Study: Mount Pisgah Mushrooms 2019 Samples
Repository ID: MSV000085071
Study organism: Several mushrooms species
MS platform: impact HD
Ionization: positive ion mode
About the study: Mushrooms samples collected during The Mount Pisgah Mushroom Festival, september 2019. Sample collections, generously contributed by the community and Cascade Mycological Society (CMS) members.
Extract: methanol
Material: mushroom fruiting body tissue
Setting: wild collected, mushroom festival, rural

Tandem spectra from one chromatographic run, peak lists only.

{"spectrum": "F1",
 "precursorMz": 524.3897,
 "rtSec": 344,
 "mz": [184.0543, 337.2633, 421.3225, 422.3259, 434.2891, 435.2973, 437.3185, 438.3220, 439.3257, 465.3143, 521.3331, 522.3312, 524.3890],
 "int": [2, 1, 15, 5, 2, 2, 100, 31, 4, 2, 3, 2, 20]}

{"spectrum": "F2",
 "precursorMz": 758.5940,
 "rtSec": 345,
 "mz": [113.0338, 142.0993, 184.0539, 319.2504, 369.2920, 377.2592, 391.2738, 393.2925, 401.2589, 402.2632, 415.2756, 420.3387, 498.3782, 599.5018, 655.5265, 671.5236, 672.5270, 673.5309, 674.5358, 684.5558, 685.5579, 686.5610, 699.5174, 758.5931],
 "int": [1, 1, 4, 1, 1, 1, 2, 4, 5, 1, 3, 2, 2, 1, 1, 100, 43, 11, 2, 17, 7, 2, 2, 66]}

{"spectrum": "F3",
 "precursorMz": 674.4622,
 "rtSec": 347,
 "mz": [113.0332, 195.0803, 307.1429, 321.2295, 322.2355, 339.1829, 355.1763, 357.1942, 377.2570, 378.2617, 393.2913, 415.2770, 416.2777, 535.4654, 571.3956, 572.3987, 587.3917, 588.3942, 589.3990, 590.3973, 600.4250, 601.4291, 615.3900, 616.3933, 671.3956, 671.4932, 672.4007, 674.4618],
 "int": [2, 1, 2, 6, 1, 2, 1, 2, 6, 2, 2, 5, 1, 1, 5, 2, 100, 37, 7, 1, 7, 4, 4, 2, 3, 2, 2, 25]}

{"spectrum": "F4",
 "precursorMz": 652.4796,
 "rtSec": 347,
 "mz": [109.0749, 132.0778, 133.0776, 140.0439, 144.0782, 173.1116, 236.1340, 253.1804, 255.1943, 299.1896, 300.1891, 301.2016, 317.2007, 372.2320, 373.2334, 390.2420, 391.2458, 392.2448, 480.3639, 481.3653, 491.3701, 492.3714, 498.3762, 499.3789, 500.3837, 563.3901, 611.4364, 652.4798],
 "int": [2, 4, 2, 3, 3, 5, 20, 3, 3, 7, 2, 2, 3, 7, 2, 47, 11, 2, 5, 2, 4, 3, 16, 4, 2, 2, 2, 100]}

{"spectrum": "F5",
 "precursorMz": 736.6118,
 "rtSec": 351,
 "mz": [144.0791, 162.0911, 200.1104, 236.1340, 237.1378, 456.3635, 457.3679, 474.3752, 475.3783, 476.3814, 480.3644, 481.3683, 498.3762, 499.3787, 500.3842, 599.5031, 736.6112],
 "int": [2, 1, 1, 13, 2, 6, 2, 39, 11, 2, 5, 1, 15, 5, 1, 2, 100]}

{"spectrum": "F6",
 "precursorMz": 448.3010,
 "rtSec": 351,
 "mz": [94.0365, 122.0346, 123.0395, 124.0509, 128.0093, 140.0467, 150.0325, 168.0446, 169.0481, 186.0566, 187.0603, 337.2634],
 "int": [2, 22, 1, 2, 3, 3, 5, 55, 5, 100, 11, 1]}

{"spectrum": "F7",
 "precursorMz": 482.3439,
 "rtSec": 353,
 "mz": [90.0260, 95.0202, 97.9952, 100.0116, 113.0333, 116.0079, 124.0505, 142.0630, 143.0663, 160.0749, 166.0661, 184.0773, 185.0807, 202.0893, 203.0929, 220.1014, 221.1041],
 "int": [3, 1, 4, 2, 1, 4, 6, 12, 1, 1, 2, 16, 2, 100, 12, 9, 2]}

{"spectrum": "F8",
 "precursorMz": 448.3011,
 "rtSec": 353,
 "mz": [82.0356, 83.0550, 94.0365, 106.0379, 122.0348, 123.0393, 124.0510, 125.0542, 128.0103, 133.0773, 135.0928, 140.0469, 145.0782, 147.0936, 149.1089, 150.0325, 151.0368, 168.0447, 169.0488, 186.0567, 187.0601, 187.1292, 191.0864, 239.1632, 271.2294, 385.3024, 409.3037],
 "int": [2, 1, 2, 3, 18, 2, 9, 1, 1, 3, 1, 4, 2, 1, 1, 18, 2, 43, 4, 100, 10, 1, 1, 1, 2, 1, 1]}

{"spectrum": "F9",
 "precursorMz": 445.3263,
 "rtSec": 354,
 "mz": [82.0357, 83.0563, 94.0364, 105.0420, 106.0390, 107.0597, 119.0596, 122.0344, 123.0368, 123.0912, 124.0510, 133.0770, 140.0475, 145.0793, 147.0937, 149.1095, 150.0325, 159.0941, 168.0448, 169.0491, 186.0570, 187.0599, 187.1295, 211.1302, 239.1659, 285.1720, 385.3024, 409.3035],
 "int": [2, 2, 2, 1, 4, 2, 1, 25, 2, 2, 11, 5, 4, 3, 2, 2, 24, 2, 50, 3, 100, 5, 2, 1, 2, 3, 2, 3]}

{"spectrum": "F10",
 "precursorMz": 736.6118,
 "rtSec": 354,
 "mz": [144.0789, 162.0914, 236.1341, 237.1364, 456.3645, 457.3673, 474.3753, 475.3787, 476.3811, 480.3651, 481.3684, 498.3761, 499.3789, 500.3840, 599.5037, 736.6113],
 "int": [2, 1, 12, 1, 6, 2, 37, 11, 2, 4, 1, 14, 5, 1, 1, 100]}

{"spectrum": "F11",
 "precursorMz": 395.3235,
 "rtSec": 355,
 "mz": [69.0370, 83.0555, 143.0609, 155.0653, 157.0782, 169.0783, 183.0970, 195.0988, 197.1144, 199.1307, 207.0992, 208.1059, 209.1149, 211.1312, 213.1469, 221.1161, 223.1319, 224.1380, 234.1270, 235.1313, 236.1382, 249.1501, 250.1548, 251.1640, 252.1681, 375.2964, 376.3007, 377.3083],
 "int": [33, 24, 18, 29, 77, 19, 25, 46, 42, 20, 26, 20, 35, 41, 20, 19, 43, 19, 22, 70, 23, 100, 78, 68, 19, 81, 20, 18]}

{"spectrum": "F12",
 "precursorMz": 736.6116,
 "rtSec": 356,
 "mz": [144.0789, 162.0909, 200.1102, 236.1340, 237.1367, 456.3645, 457.3672, 474.3752, 475.3786, 476.3811, 480.3643, 481.3691, 498.3763, 499.3794, 500.3848, 599.5032, 736.6115],
 "int": [2, 1, 1, 13, 1, 6, 2, 39, 12, 2, 4, 1, 15, 5, 1, 1, 100]}

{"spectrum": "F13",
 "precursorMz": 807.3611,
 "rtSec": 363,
 "mz": [95.0210, 113.0336, 114.0372, 135.0177, 136.0210, 153.0299, 247.0795, 248.0829, 249.0842, 315.1460, 359.1381, 360.1415, 361.1452, 379.2748, 451.3139, 452.3159, 471.1950, 472.1983, 473.2004, 583.2507, 584.2545, 585.2544, 695.3059, 696.3096, 697.3106, 807.3593],
 "int": [2, 9, 2, 35, 2, 2, 93, 12, 1, 1, 100, 21, 3, 3, 10, 4, 49, 13, 3, 23, 7, 1, 14, 6, 1, 50]}

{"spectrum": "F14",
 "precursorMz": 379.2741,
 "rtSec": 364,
 "mz": [76.9762, 81.0413, 93.0392, 95.0549, 111.0893, 116.0431, 121.0740, 131.0609, 133.0760, 145.0778, 157.0789, 159.0972, 181.0822, 195.1009, 197.1170, 213.1454, 223.1355, 225.1458, 234.1211, 251.1616, 313.1835, 337.1937, 340.2076, 360.2810, 364.3146, 377.2684, 377.3087, 379.2744],
 "int": [7, 10, 9, 8, 6, 10, 16, 9, 6, 12, 19, 18, 6, 6, 10, 6, 9, 9, 10, 14, 7, 9, 8, 7, 15, 6, 16, 100]}

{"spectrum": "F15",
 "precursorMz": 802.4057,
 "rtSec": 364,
 "mz": [71.0177, 95.0207, 113.0333, 114.0368, 135.0177, 161.0742, 179.0858, 184.0538, 189.0720, 207.0841, 207.9809, 208.0403, 225.0950, 247.0791, 248.0827, 359.1379, 360.1420, 379.2768, 446.2830, 447.2831, 451.3148, 471.1952, 472.1954, 583.2518, 584.2545, 695.3051, 786.5890, 787.5946],
 "int": [3, 19, 100, 6, 18, 4, 2, 6, 4, 9, 2, 2, 7, 55, 3, 60, 5, 3, 1, 1, 3, 31, 3, 15, 2, 9, 4, 2]}

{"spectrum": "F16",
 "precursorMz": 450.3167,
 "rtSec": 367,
 "mz": [94.0360, 122.0349, 123.0385, 128.0098, 140.0471, 150.0325, 168.0446, 169.0480, 186.0568, 187.0600, 188.0615, 337.2624],
 "int": [2, 17, 2, 2, 4, 3, 46, 5, 100, 10, 1, 2]}

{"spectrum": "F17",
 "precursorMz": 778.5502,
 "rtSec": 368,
 "mz": [184.0540, 185.0590, 236.1331, 337.2634, 466.2788, 480.3677, 481.3672, 484.2862, 485.2921, 498.3767, 499.3809, 516.3131, 517.3181, 599.5053, 685.5049, 687.5040, 688.5023, 689.4940, 695.5206, 696.5267, 746.5223, 747.5251, 748.5308, 749.5300, 775.5086, 775.5714, 776.5765, 778.5511],
 "int": [50, 3, 5, 3, 2, 4, 2, 21, 5, 15, 5, 14, 2, 14, 3, 3, 6, 4, 8, 2, 70, 40, 9, 2, 2, 11, 4, 100]}

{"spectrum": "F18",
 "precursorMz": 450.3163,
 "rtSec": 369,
 "mz": [82.0346, 94.0374, 106.0389, 122.0346, 123.0393, 124.0506, 128.0092, 132.0196, 140.0472, 150.0323, 151.0358, 154.9872, 168.0445, 169.0496, 186.0568, 187.0601, 337.2653],
 "int": [2, 2, 4, 18, 2, 9, 1, 2, 4, 19, 2, 1, 47, 4, 100, 12, 2]}

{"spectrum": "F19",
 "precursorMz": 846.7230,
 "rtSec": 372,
 "mz": [115.0855, 173.1321, 175.1131, 184.0543, 231.1802, 236.1345, 249.1335, 480.3674, 481.3707, 498.3772, 499.3767, 566.4776, 567.4805, 584.4878, 585.4138, 585.4915, 586.4161, 586.5056, 599.5006, 617.4378, 736.6077, 756.6152, 843.5225, 843.6053, 843.6807, 844.5794, 844.6865, 846.7224],
 "int": [2, 4, 1, 9, 1, 5, 2, 3, 1, 11, 3, 2, 1, 18, 3, 7, 1, 3, 1, 1, 2, 1, 1, 1, 3, 1, 1, 100]}

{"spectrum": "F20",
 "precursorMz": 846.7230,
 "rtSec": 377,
 "mz": [184.0544, 236.1342, 237.1398, 321.2351, 480.3654, 481.3673, 498.3754, 499.3774, 500.3852, 566.4798, 567.4868, 584.4883, 585.4940, 586.5021, 587.5021, 736.6138, 737.6076, 755.6312, 756.6230, 757.6238, 761.5553, 762.5693, 843.5304, 843.5681, 843.6870, 844.5592, 844.6994, 846.7226],
 "int": [5, 4, 1, 1, 4, 1, 9, 3, 1, 2, 1, 19, 6, 3, 1, 2, 1, 1, 3, 1, 2, 1, 2, 1, 3, 1, 1, 100]}

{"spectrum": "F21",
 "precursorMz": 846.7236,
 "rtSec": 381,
 "mz": [144.0791, 162.0900, 184.0533, 236.1335, 237.1377, 480.3629, 481.3689, 498.3781, 499.3789, 500.3876, 566.4761, 567.4832, 575.4995, 584.4879, 585.4911, 586.4987, 587.5038, 736.6071, 737.6248, 749.5461, 757.5335, 758.5975, 843.5378, 843.6852, 844.5381, 844.5834, 844.6940, 846.7235],
 "int": [1, 1, 4, 7, 1, 4, 1, 11, 3, 1, 2, 1, 1, 18, 7, 4, 1, 2, 1, 1, 1, 1, 1, 1, 1, 1, 1, 100]}

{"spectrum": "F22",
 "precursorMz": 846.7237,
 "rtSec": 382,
 "mz": [144.0803, 184.0518, 185.0538, 236.1331, 237.1367, 321.2330, 480.3632, 481.3686, 498.3780, 499.3794, 566.4763, 567.4821, 568.4885, 584.4879, 585.4914, 586.4977, 587.5056, 736.6091, 737.6163, 749.5428, 756.6219, 758.5867, 843.5386, 843.6921, 844.5493, 844.5932, 844.7079, 846.7228],
 "int": [1, 3, 1, 6, 1, 1, 3, 2, 9, 3, 3, 1, 1, 22, 8, 6, 1, 2, 1, 1, 1, 1, 1, 1, 1, 1, 1, 100]}

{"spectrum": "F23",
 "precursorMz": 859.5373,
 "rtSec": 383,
 "mz": [67.0219, 81.0393, 95.0566, 109.0740, 121.0760, 123.0908, 133.0782, 137.1072, 147.0918, 163.1293, 184.0542, 207.1537, 245.2102, 263.2227, 264.2262, 319.2519, 337.2651, 338.2682, 599.5029, 600.5065, 601.5069, 602.5097, 736.6107, 737.6155, 769.6435, 856.5154, 857.5513, 859.5322],
 "int": [1, 4, 2, 2, 2, 2, 1, 2, 2, 2, 2, 1, 2, 5, 2, 2, 7, 3, 100, 40, 8, 1, 11, 2, 1, 1, 2, 2]}

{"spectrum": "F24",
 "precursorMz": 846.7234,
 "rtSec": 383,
 "mz": [144.0794, 147.0566, 162.0907, 184.0536, 236.1335, 337.2579, 480.3680, 481.3640, 498.3758, 499.3817, 500.3809, 566.4745, 567.4786, 584.4871, 585.4895, 586.4996, 587.5099, 599.4949, 736.6168, 737.6161, 756.6345, 761.5516, 843.5413, 843.5923, 843.6888, 844.5457, 844.5949, 846.7234],
 "int": [1, 1, 1, 3, 8, 1, 3, 1, 12, 4, 1, 2, 1, 21, 9, 4, 2, 1, 2, 1, 1, 1, 1, 1, 1, 1, 1, 100]}

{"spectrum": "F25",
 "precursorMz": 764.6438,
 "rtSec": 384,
 "mz": [184.0542, 236.1329, 237.1357, 474.3751, 475.3796, 480.3624, 484.3956, 498.3782, 499.3799, 500.3882, 501.3939, 502.4073, 503.4112, 672.5287, 673.5292, 674.5321, 675.5437, 686.5616, 687.5694, 734.5938, 735.5987, 748.5741, 750.5875, 760.6043, 761.6119, 762.5019, 762.6233, 764.6415],
 "int": [9, 25, 3, 9, 3, 6, 3, 24, 21, 12, 2, 21, 9, 4, 17, 37, 5, 3, 8, 6, 3, 3, 9, 10, 68, 3, 60, 100]}

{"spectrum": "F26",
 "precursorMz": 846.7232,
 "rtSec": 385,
 "mz": [144.0796, 184.0543, 200.1092, 236.1342, 237.1367, 253.2029, 480.3639, 481.3688, 498.3773, 499.3749, 500.3861, 566.4767, 567.4725, 568.4960, 584.4872, 585.4908, 586.4987, 587.5045, 599.5079, 736.6088, 737.6222, 756.6111, 761.5471, 762.5521, 843.5444, 843.6919, 844.5279, 846.7224],
 "int": [1, 3, 1, 6, 1, 1, 3, 1, 12, 3, 2, 3, 1, 1, 19, 8, 3, 1, 1, 2, 1, 1, 1, 1, 1, 1, 1, 100]}

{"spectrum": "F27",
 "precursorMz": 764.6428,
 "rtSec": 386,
 "mz": [184.0530, 236.1338, 237.1352, 474.3765, 475.3787, 480.3656, 481.3669, 482.3795, 484.3897, 498.3762, 499.3787, 500.3886, 501.3931, 502.4069, 503.4142, 672.5254, 673.5338, 674.5339, 675.5446, 686.5610, 687.5634, 734.5967, 735.5993, 750.5930, 760.6080, 761.6126, 762.6249, 764.6412],
 "int": [16, 15, 3, 7, 3, 5, 3, 2, 2, 27, 18, 14, 6, 21, 7, 3, 17, 29, 5, 4, 6, 7, 3, 8, 7, 67, 63, 100]}

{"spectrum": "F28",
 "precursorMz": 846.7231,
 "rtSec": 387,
 "mz": [144.0778, 162.0902, 184.0534, 200.1112, 236.1339, 237.1371, 474.3707, 480.3677, 481.3672, 498.3762, 499.3774, 500.3782, 566.4783, 567.4760, 584.4887, 585.4916, 586.5002, 587.5101, 736.6169, 737.6077, 747.6025, 756.6235, 758.5802, 761.5563, 843.5270, 843.6948, 844.7249, 846.7222],
 "int": [1, 1, 3, 1, 7, 1, 1, 4, 1, 12, 4, 1, 4, 1, 21, 8, 4, 1, 3, 1, 1, 1, 1, 1, 1, 1, 1, 100]}

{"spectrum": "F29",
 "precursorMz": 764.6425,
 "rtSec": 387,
 "mz": [184.0545, 236.1329, 237.1357, 474.3748, 480.3642, 481.3676, 482.3781, 484.3930, 498.3755, 499.3794, 500.3921, 501.3924, 502.4085, 503.4107, 504.4138, 672.5250, 673.5284, 674.5339, 675.5368, 686.5562, 687.5629, 734.5909, 735.5995, 750.5920, 760.6028, 761.6129, 762.6256, 764.6433],
 "int": [18, 19, 3, 7, 6, 4, 3, 3, 27, 16, 16, 4, 22, 6, 3, 3, 14, 31, 6, 3, 4, 6, 3, 8, 5, 60, 57, 100]}

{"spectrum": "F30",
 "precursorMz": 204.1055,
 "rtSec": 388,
 "mz": [69.0369, 74.0323, 88.0100, 90.0229, 91.0238, 98.0687, 102.0275, 116.0438, 144.0819, 149.0725, 156.1535, 158.0959, 159.1001, 170.0654, 202.1098],
 "int": [5, 5, 9, 5, 6, 46, 14, 9, 5, 5, 12, 100, 7, 7, 5]}

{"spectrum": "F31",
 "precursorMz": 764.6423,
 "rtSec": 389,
 "mz": [162.0919, 184.0544, 236.1347, 237.1353, 474.3753, 480.3639, 481.3695, 482.3736, 484.3993, 498.3773, 499.3781, 500.3894, 501.3956, 502.4070, 503.4107, 672.5274, 673.5279, 674.5345, 675.5352, 686.5610, 687.5686, 734.5976, 750.5906, 751.5952, 760.6074, 761.6115, 762.6248, 764.6428],
 "int": [2, 16, 17, 3, 7, 5, 3, 3, 3, 29, 19, 15, 4, 24, 7, 3, 16, 28, 4, 3, 6, 5, 5, 3, 8, 59, 65, 100]}

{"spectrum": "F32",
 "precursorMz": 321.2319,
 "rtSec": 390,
 "mz": [83.0548, 93.0412, 95.0566, 105.0420, 107.0587, 109.0383, 109.0748, 119.0606, 121.0749, 123.0554, 124.0578, 135.0564, 135.0925, 136.0634, 137.0718, 145.0775, 147.0923, 149.0731, 159.0951, 161.1120, 163.0903, 179.1236, 247.1565, 265.1653, 266.1702, 279.1828, 303.2236, 321.2316],
 "int": [3, 3, 5, 3, 4, 7, 4, 4, 5, 100, 7, 9, 3, 2, 10, 4, 3, 6, 3, 3, 3, 14, 4, 83, 10, 4, 6, 47]}

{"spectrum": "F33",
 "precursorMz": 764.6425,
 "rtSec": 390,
 "mz": [144.0780, 184.0532, 236.1331, 237.1387, 474.3722, 480.3647, 481.3720, 482.3772, 484.3940, 498.3747, 499.3786, 500.3904, 501.3986, 502.4082, 503.4083, 577.5197, 672.5278, 673.5280, 674.5342, 675.5365, 686.5612, 687.5663, 734.5989, 750.5892, 760.6098, 761.6116, 762.6245, 764.6423],
 "int": [4, 12, 18, 3, 6, 7, 4, 3, 3, 29, 17, 17, 5, 22, 9, 2, 2, 16, 27, 5, 2, 5, 4, 5, 6, 62, 60, 100]}

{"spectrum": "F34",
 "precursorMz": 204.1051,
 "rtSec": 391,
 "mz": [98.0683, 102.0321, 116.0437, 142.0408, 156.1513, 158.0956, 159.1007, 164.0173, 176.0410],
 "int": [35, 4, 9, 5, 9, 100, 5, 4, 13]}

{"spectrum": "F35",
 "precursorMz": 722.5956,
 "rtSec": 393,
 "mz": [81.0399, 95.0591, 109.0736, 120.9406, 123.0906, 236.1342, 237.1390, 263.2227, 439.2220, 442.3488, 457.2287, 460.3590, 461.3610, 462.3662, 480.3633, 498.3741, 499.3807, 561.4871, 562.4921, 599.5032, 600.5071, 601.5165, 621.4851, 622.4862, 623.4971, 719.4617, 720.4698, 722.5957],
 "int": [2, 2, 3, 9, 2, 15, 2, 6, 3, 7, 3, 44, 13, 2, 4, 15, 6, 5, 2, 26, 15, 3, 39, 21, 4, 14, 10, 100]}

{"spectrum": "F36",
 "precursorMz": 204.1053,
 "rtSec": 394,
 "mz": [88.0092, 98.0687, 102.0268, 116.0442, 157.1568, 158.0962, 159.0973, 162.0264, 170.0652],
 "int": [8, 51, 12, 19, 9, 100, 10, 5, 6]}

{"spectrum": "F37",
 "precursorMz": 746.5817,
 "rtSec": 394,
 "mz": [149.1100, 184.0562, 263.2239, 272.2430, 276.2538, 280.2493, 292.2510, 294.2688, 310.2603, 531.4073, 534.4912, 546.4870, 548.5023, 561.4853, 562.4871, 564.4962, 565.4973, 566.5109, 613.4823, 653.4724, 657.5079, 658.5152, 670.5420, 671.5428, 732.5763, 743.4510, 744.5807, 746.5901],
 "int": [16, 15, 17, 15, 14, 19, 36, 20, 21, 18, 14, 15, 20, 84, 40, 20, 14, 23, 18, 45, 100, 40, 14, 12, 13, 17, 64, 47]}

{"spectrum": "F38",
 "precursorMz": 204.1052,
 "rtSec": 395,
 "mz": [70.0373, 81.0406, 90.0250, 91.0265, 98.0683, 102.0270, 158.0955, 160.0619, 176.0450],
 "int": [4, 4, 6, 4, 33, 11, 100, 5, 9]}

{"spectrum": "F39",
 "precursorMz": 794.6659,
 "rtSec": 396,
 "mz": [132.0759, 184.0540, 236.1339, 456.3658, 474.3745, 475.3806, 480.3654, 498.3761, 499.3798, 599.5010, 677.4681, 704.5111, 736.6099, 737.6148, 738.6192, 739.6200, 758.6025, 763.4229, 773.5771, 774.5889, 775.5898, 776.5933, 780.5577, 790.6639, 791.5938, 791.6597, 792.6004, 792.6610],
 "int": [1, 19, 4, 4, 17, 5, 3, 9, 3, 2, 2, 2, 100, 50, 14, 1, 1, 1, 1, 3, 2, 2, 2, 1, 7, 3, 5, 2]}

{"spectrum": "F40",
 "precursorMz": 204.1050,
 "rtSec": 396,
 "mz": [69.0386, 70.0303, 88.0092, 98.0685, 102.0257, 105.0476, 116.0458, 122.0464, 145.0563, 158.0958, 159.0688, 162.0785, 163.0129, 176.0435],
 "int": [7, 7, 11, 48, 5, 4, 6, 5, 4, 100, 5, 7, 6, 5]}

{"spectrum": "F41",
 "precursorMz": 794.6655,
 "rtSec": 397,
 "mz": [144.0788, 184.0540, 236.1334, 365.1037, 456.3652, 474.3743, 475.3772, 480.3618, 498.3741, 499.3823, 512.3556, 599.5004, 600.5114, 677.4896, 703.5143, 704.5186, 705.5294, 736.6105, 737.6149, 738.6168, 739.6130, 758.6016, 759.6044, 773.5772, 774.5894, 775.5966, 791.5894, 792.5978],
 "int": [1, 12, 5, 1, 2, 10, 4, 2, 9, 3, 2, 2, 1, 1, 1, 3, 2, 100, 47, 15, 3, 1, 1, 2, 3, 1, 7, 5]}

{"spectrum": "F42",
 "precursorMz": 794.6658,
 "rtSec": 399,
 "mz": [184.0531, 185.0566, 236.1347, 456.3641, 457.2302, 474.3758, 475.3810, 498.3744, 499.3789, 599.5054, 677.4792, 703.5170, 704.5172, 705.5266, 736.6108, 737.6138, 738.6179, 739.6153, 758.5948, 773.5841, 774.5917, 775.5912, 778.6046, 791.5307, 791.5859, 792.5924],
 "int": [21, 2, 3, 2, 2, 11, 4, 9, 3, 2, 2, 2, 5, 2, 100, 47, 13, 2, 2, 1, 4, 2, 1, 2, 7, 4]}

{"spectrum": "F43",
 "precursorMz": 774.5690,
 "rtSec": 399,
 "mz": [121.0746, 184.0536, 236.1362, 321.2328, 337.2635, 365.0967, 461.1971, 498.3834, 599.4993, 672.5328, 684.5105, 685.5043, 686.5066, 687.4978, 688.4979, 689.5023, 690.5038, 700.5381, 701.5296, 715.4973, 716.5554, 758.5987, 771.4183, 771.4822, 771.5674, 772.5256, 772.5711, 774.5674],
 "int": [4, 26, 6, 5, 4, 4, 4, 20, 6, 4, 5, 10, 10, 77, 44, 19, 5, 10, 5, 5, 4, 8, 8, 8, 5, 5, 10, 100]}

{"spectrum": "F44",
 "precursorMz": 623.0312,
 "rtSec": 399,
 "mz": [289.9306, 331.9441, 351.9496, 373.9587, 393.9624, 413.9698, 415.9689, 455.9851, 475.9865, 477.9850, 478.9850, 540.0042, 541.0085, 558.0115, 620.4099, 623.0317],
 "int": [4, 10, 7, 5, 13, 8, 8, 13, 17, 32, 4, 86, 6, 24, 4, 100]}

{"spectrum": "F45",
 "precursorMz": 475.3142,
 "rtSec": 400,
 "mz": [85.0325, 109.0761, 116.0271, 118.0600, 124.9115, 137.1053, 149.1092, 170.9922, 172.0970, 177.1044, 191.1615, 209.1716, 236.1344, 306.2670, 311.2903, 321.1720, 322.1759, 337.2640, 339.1852, 340.1809, 456.3683, 461.2050, 473.3475, 473.3921, 475.3153],
 "int": [3, 4, 3, 3, 4, 4, 3, 3, 4, 3, 3, 3, 16, 4, 5, 100, 21, 4, 41, 6, 4, 12, 4, 4, 3]}

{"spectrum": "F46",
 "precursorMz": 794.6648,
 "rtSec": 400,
 "mz": [144.0787, 184.0534, 236.1361, 456.3641, 474.3751, 475.3784, 481.3697, 498.3779, 499.3797, 512.3600, 573.4855, 599.5079, 677.4777, 678.4819, 704.5156, 736.6110, 737.6152, 738.6163, 739.6218, 756.5837, 758.5918, 773.5828, 774.5898, 775.5855, 791.5906, 791.6653, 792.5947, 792.6527],
 "int": [2, 12, 4, 2, 16, 4, 1, 9, 3, 2, 2, 2, 3, 2, 3, 100, 55, 15, 2, 1, 2, 2, 2, 2, 6, 3, 3, 2]}

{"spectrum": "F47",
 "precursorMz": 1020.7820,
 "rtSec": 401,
 "mz": [115.0855, 117.0645, 133.0764, 157.0998, 173.1335, 174.1354, 175.1128, 231.1801, 232.1810, 233.1580, 289.2286, 347.2734, 389.2714, 561.4811, 575.5040, 599.5023, 671.5273, 672.5262, 681.4564, 736.6122, 737.6113, 758.5939, 759.5958, 760.5979, 1017.5836, 1017.6757, 1018.6976, 1020.7939],
 "int": [47, 17, 4, 5, 100, 15, 6, 36, 5, 5, 7, 5, 4, 6, 5, 7, 21, 5, 10, 20, 7, 54, 24, 12, 5, 7, 5, 32]}

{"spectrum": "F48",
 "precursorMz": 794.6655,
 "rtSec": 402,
 "mz": [132.0779, 184.0536, 236.1316, 456.3637, 474.3756, 475.3773, 480.3629, 498.3770, 499.3780, 677.4752, 678.4747, 703.5038, 704.5148, 705.5163, 736.6116, 737.6163, 738.6151, 739.6241, 758.5953, 759.6011, 774.5921, 775.4503, 775.5945, 776.6017, 791.5883, 791.6660, 792.5930, 792.6628],
 "int": [1, 9, 4, 2, 14, 5, 2, 6, 2, 4, 1, 1, 3, 2, 100, 44, 11, 2, 2, 1, 3, 1, 2, 2, 3, 3, 4, 1]}

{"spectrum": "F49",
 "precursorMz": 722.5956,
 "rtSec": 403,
 "mz": [109.0733, 120.9406, 144.0780, 236.1332, 263.2228, 293.2023, 337.2644, 439.2173, 442.3482, 457.2315, 460.3597, 461.3622, 480.3612, 498.3770, 499.3810, 561.4851, 562.4885, 578.5140, 599.5016, 600.5063, 601.5087, 621.4854, 622.4891, 623.4915, 719.4667, 719.5731, 720.4677, 722.5950],
 "int": [2, 8, 2, 11, 5, 2, 2, 4, 5, 4, 38, 13, 4, 12, 4, 8, 3, 3, 36, 17, 4, 47, 30, 9, 12, 2, 12, 100]}

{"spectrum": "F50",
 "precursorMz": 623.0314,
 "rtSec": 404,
 "mz": [289.9346, 331.9435, 351.9525, 353.9446, 393.9629, 413.9692, 415.9639, 455.9822, 457.9774, 475.9888, 477.9870, 478.9810, 540.0035, 541.0028, 558.0146, 621.4658, 623.0323],
 "int": [5, 9, 5, 4, 21, 10, 11, 12, 7, 16, 35, 4, 79, 7, 29, 4, 100]}

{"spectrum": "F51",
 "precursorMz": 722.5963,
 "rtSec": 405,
 "mz": [95.0572, 109.0747, 120.9398, 123.0939, 236.1340, 263.2239, 439.2186, 442.3499, 443.3491, 457.2296, 460.3596, 461.3618, 480.3652, 498.3756, 499.3830, 561.4857, 562.4923, 577.5114, 578.5125, 599.5035, 600.5073, 601.5071, 621.4855, 622.4894, 623.4937, 719.4641, 720.4706, 722.5961],
 "int": [3, 4, 14, 3, 14, 5, 3, 5, 3, 3, 39, 13, 3, 13, 6, 8, 6, 4, 6, 34, 17, 5, 48, 29, 8, 15, 10, 100]}
